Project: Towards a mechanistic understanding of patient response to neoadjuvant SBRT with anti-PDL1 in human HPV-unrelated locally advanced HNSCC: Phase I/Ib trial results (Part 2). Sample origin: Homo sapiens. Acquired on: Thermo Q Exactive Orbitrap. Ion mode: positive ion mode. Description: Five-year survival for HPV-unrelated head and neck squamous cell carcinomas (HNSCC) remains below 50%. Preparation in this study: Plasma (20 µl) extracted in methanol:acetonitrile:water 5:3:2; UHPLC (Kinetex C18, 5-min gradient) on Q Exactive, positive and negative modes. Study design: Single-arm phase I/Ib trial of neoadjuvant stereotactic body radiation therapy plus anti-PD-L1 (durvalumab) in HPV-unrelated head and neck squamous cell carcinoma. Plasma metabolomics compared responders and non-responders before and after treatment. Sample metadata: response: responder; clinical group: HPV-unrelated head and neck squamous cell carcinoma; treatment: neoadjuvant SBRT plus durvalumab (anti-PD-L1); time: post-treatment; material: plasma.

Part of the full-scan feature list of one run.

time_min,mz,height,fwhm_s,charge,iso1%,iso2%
1.82,155.107,3.9e6,2,1,9,-
1.82,109.101,2.1e6,2,1,7,-
1.82,173.117,1.9e6,2,1,9,-
1.82,226.012,1.1e6,6,-,-,-
1.82,91.006,1.1e6,12,-,-,-
1.82,227.010,9.1e5,9,-,-,-
1.82,113.017,8.3e5,12,-,-,-
1.82,217.191,7.7e5,2,-,-,-
1.82,84.057,7.4e5,3,-,-,-
1.82,137.096,6.8e5,2,-,-,-
1.82,196.017,4.6e5,6,-,-,-
1.83,112.018,6.0e6,12,-,-,-
1.83,157.988,4.8e6,12,-,-,-
1.83,156.991,3.9e6,10,-,-,-
1.83,199.015,3.2e6,9,-,-,-
1.83,154.990,2.9e6,12,-,-,-
1.83,158.986,1.5e6,10,-,-,-
1.83,183.010,8.8e5,9,-,-,-
1.83,302.232,6.4e5,2,1,19,-
1.83,156.138,5.4e6,2,1,8,-
1.83,174.149,1.3e6,2,1,11,-
1.84,213.196,2.0e6,2,1,13,-
1.84,246.242,1.8e6,2,1,16,-
1.84,325.248,1.7e6,2,1,18,-
1.84,111.521,1.2e6,11,-,-,-
1.84,109.522,7.1e5,7,-,-,-
1.85,111.020,1.5e7,12,-,-,-
1.85,110.020,4.6e6,9,-,-,-
1.85,314.232,2.7e6,2,1,19,-
1.85,118.086,1.5e6,6,1,6,-
1.85,585.270,9.4e5,2,1,38,-
1.85,137.132,5.1e5,2,1,9,-
1.85,112.520,4.8e5,6,-,-,-
1.85,83.060,1.2e8,12,1,5,-
1.85,520.339,1.4e6,5,1,29,-
1.85,223.988,8.2e5,16,-,-,-
1.85,84.057,8.1e5,3,-,-,-
1.85,132.035,4.3e5,8,-,-,-
1.86,181.014,2.5e6,6,1,8,-
1.86,522.355,1.6e6,5,1,30,-
1.86,216.981,1.4e6,11,-,-,-
1.86,215.983,9.4e5,7,1,7,62
1.86,546.354,6.9e5,7,1,35,8
1.86,198.017,6.1e5,8,-,-,-
1.86,228.007,4.8e5,6,1,16,-
1.87,131.533,4.4e6,8,-,-,-
1.87,105.953,1.9e6,2,-,-,-
1.87,132.531,1.7e6,8,-,-,-
1.87,328.248,6.8e5,1,1,15,-
1.88,316.248,4.5e6,2,1,20,-
1.88,524.370,2.9e6,7,1,28,-
1.88,114.073,7.9e5,7,1,6,-
1.90,274.273,7.0e6,2,1,17,-
1.90,241.227,2.5e6,2,1,11,-
1.90,97.076,1.1e6,8,1,7,-
1.90,101.071,5.9e5,10,-,-,-
1.91,144.982,2.6e8,6,-,-,-
1.91,146.980,1.2e8,6,1,4,-
1.91,103.955,8.9e6,5,1,2,41
1.91,758.568,2.5e6,9,1,49,-
1.91,145.979,1.6e6,7,-,-,-
1.91,147.977,8.2e5,5,-,-,-
1.91,230.247,7.8e5,1,1,13,-
1.91,342.263,7.1e5,2,1,23,-
1.91,158.998,4.8e5,5,-,-,-
1.91,290.268,4.7e5,1,-,-,-
1.91,782.568,6.6e5,9,1,54,-
1.91,810.599,6.2e5,8,1,41,17
1.92,496.339,8.0e7,3,1,27,4
1.92,145.985,1.1e7,6,-,-,-
1.92,518.321,2.1e6,3,1,26,-
1.92,297.645,2.0e6,3,2,30,-
1.92,297.146,9.3e5,3,-,-,-
1.92,84.057,8.9e5,4,-,-,-
1.92,524.799,7.5e5,3,2,78,-
1.92,356.279,5.9e5,2,1,26,-
1.92,524.299,5.7e5,3,-,-,-
1.92,784.584,5.4e5,9,-,-,-
1.92,318.657,4.3e5,3,2,40,-
1.93,317.659,1.2e6,3,2,42,-
1.93,344.279,7.5e5,2,1,25,-
1.94,703.574,1.9e6,12,-,-,-
1.94,499.347,5.1e5,4,-,-,-
1.95,239.117,4.3e5,2,1,12,-
1.96,704.577,8.3e5,12,-,-,-
1.98,522.354,1.5e7,2,1,29,-
1.98,111.020,2.4e6,2,-,-,-
2.03,228.195,4.2e5,2,1,13,-
2.29,105.953,1.8e6,19,-,-,-
2.45,172.133,4.6e5,1,1,10,-
2.47,83.060,2.9e6,3,-,-,-
2.49,338.341,4.6e5,3,1,23,3
2.63,105.042,4.6e5,2,-,-,-
2.70,758.569,4.9e5,19,1,46,-
2.86,256.263,1.6e6,2,1,16,-
2.90,282.279,1.3e6,2,1,19,2
3.39,284.294,8.9e5,2,1,18,2
3.75,144.982,2.3e7,3,1,4,45
3.75,105.042,1.3e6,3,1,4,-
3.75,102.128,8.2e5,3,1,5,-
3.75,103.955,7.9e5,3,1,2,44
3.75,90.977,6.0e5,3,1,1,-
3.75,80.948,4.6e5,4,-,-,-
3.75,74.096,4.4e5,4,1,4,-
3.78,91.504,6.9e5,1,-,-,-
3.79,90.507,4.7e6,1,-,-,-
3.79,111.039,6.1e5,3,-,-,-
3.79,115.516,5.8e5,2,-,-,-
3.80,114.017,1.2e7,4,-,-,-
3.80,102.034,9.0e6,3,-,-,-
3.80,205.017,8.1e6,4,1,7,-
3.80,109.522,7.2e6,16,-,-,-
3.80,115.015,6.6e6,3,-,-,-
3.80,223.988,5.9e6,5,-,-,-
3.80,190.979,5.1e6,13,1,5,59
3.80,116.015,4.3e6,3,-,-,-
3.80,524.370,2.9e6,4,1,24,4
3.80,93.504,2.9e6,3,-,-,-
3.80,213.011,2.8e6,4,-,-,-
3.80,94.045,2.8e6,4,-,-,-
3.80,122.547,2.5e6,4,-,-,-
3.80,171.985,2.5e6,5,-,-,-
3.80,163.990,2.4e6,4,-,-,-
3.80,167.013,1.6e6,4,-,-,-
3.80,215.008,1.4e6,4,-,-,-
3.80,173.982,1.3e6,4,-,-,-
3.80,104.507,1.3e6,3,-,-,-
3.80,310.161,1.1e6,3,-,-,-
3.80,520.339,1.1e6,5,1,34,-
3.80,81.520,9.6e5,2,-,-,-
3.80,760.584,8.6e5,4,-,-,-
3.80,175.980,7.8e5,5,-,-,-
3.80,102.535,7.7e5,3,-,-,-
3.80,759.572,7.6e5,3,-,-,-
3.80,287.632,7.3e5,3,-,-,-
3.80,123.040,6.8e5,5,1,15,-
3.80,406.747,6.6e5,3,-,-,-
3.80,136.062,6.2e5,3,-,-,-
3.80,288.633,5.2e5,3,-,-,-
3.80,149.953,5.0e5,16,-,-,-
3.80,311.162,4.9e5,3,-,-,-
3.80,184.946,4.9e5,8,-,-,-
3.80,164.067,4.7e5,5,-,-,-
3.80,331.675,4.3e5,3,2,43,-
3.80,400.763,4.3e5,4,-,-,-
3.80,224.987,4.3e5,5,-,-,-
3.80,97.991,4.2e5,10,-,-,-
3.81,89.507,1.2e7,2,-,-,-
3.81,132.531,1.1e7,9,-,-,-
3.81,102.509,3.9e6,3,-,-,-
3.81,130.522,3.2e6,3,-,-,-
3.81,103.507,2.0e6,3,-,-,-
3.81,94.502,1.6e6,3,-,-,-
3.81,133.530,1.4e6,7,-,-,-
3.81,108.023,1.4e6,8,-,-,-
3.81,95.502,9.8e5,3,-,-,-
3.81,114.519,8.9e5,4,-,-,-
3.81,217.007,8.8e5,4,-,-,-
3.81,221.977,8.2e5,5,-,-,-
3.81,97.076,7.8e5,12,-,-,-
3.81,99.014,6.4e5,1,-,-,-
3.81,115.516,6.3e5,3,-,-,-
3.81,68.993,6.0e5,4,-,-,-
3.81,237.019,5.7e5,7,-,-,-
3.81,119.014,5.6e5,4,-,-,-
3.82,111.521,3.6e6,4,-,-,-
3.82,703.574,6.2e5,4,-,-,-
3.82,203.021,4.2e5,4,-,-,-
3.82,111.020,9.6e7,17,-,-,-
3.82,112.018,3.9e7,18,-,-,-
3.82,139.988,3.8e7,18,1,3,39
3.82,131.533,3.2e7,9,-,-,-
3.82,181.014,1.5e7,11,1,5,33
3.82,84.081,1.3e7,16,1,5,-
3.82,208.015,8.5e6,7,1,6,2
3.82,207.017,8.0e6,7,-,-,-
3.82,90.507,6.8e6,2,-,-,-
3.82,346.009,6.6e6,8,-,-,-
3.82,113.017,5.0e6,17,-,-,-
3.82,132.035,3.2e6,9,-,-,-
3.82,209.013,2.9e6,7,1,7,14
3.82,91.504,2.5e6,5,-,-,-
3.82,496.339,2.4e6,4,1,26,-
3.82,194.975,2.1e6,13,-,-,-
3.82,149.988,1.7e6,10,-,-,-
3.82,143.981,1.6e6,18,-,-,-
3.82,162.984,1.6e6,6,-,-,-
3.82,139.018,1.6e6,5,-,-,-
3.82,116.524,1.5e6,16,-,-,-
3.82,140.951,1.5e6,9,-,-,-
3.82,182.947,1.4e6,4,-,-,-
3.82,758.569,1.3e6,4,-,-,-
3.82,178.991,1.2e6,23,-,-,-
3.82,124.956,1.1e6,19,-,-,-
3.82,166.988,1.0e6,6,-,-,-
3.82,150.996,9.5e5,23,-,-,-
3.82,98.961,8.8e5,12,-,-,-
3.82,525.008,8.1e5,4,-,-,-
3.82,484.979,8.1e5,6,1,24,-
3.82,223.974,7.7e5,5,-,-,-
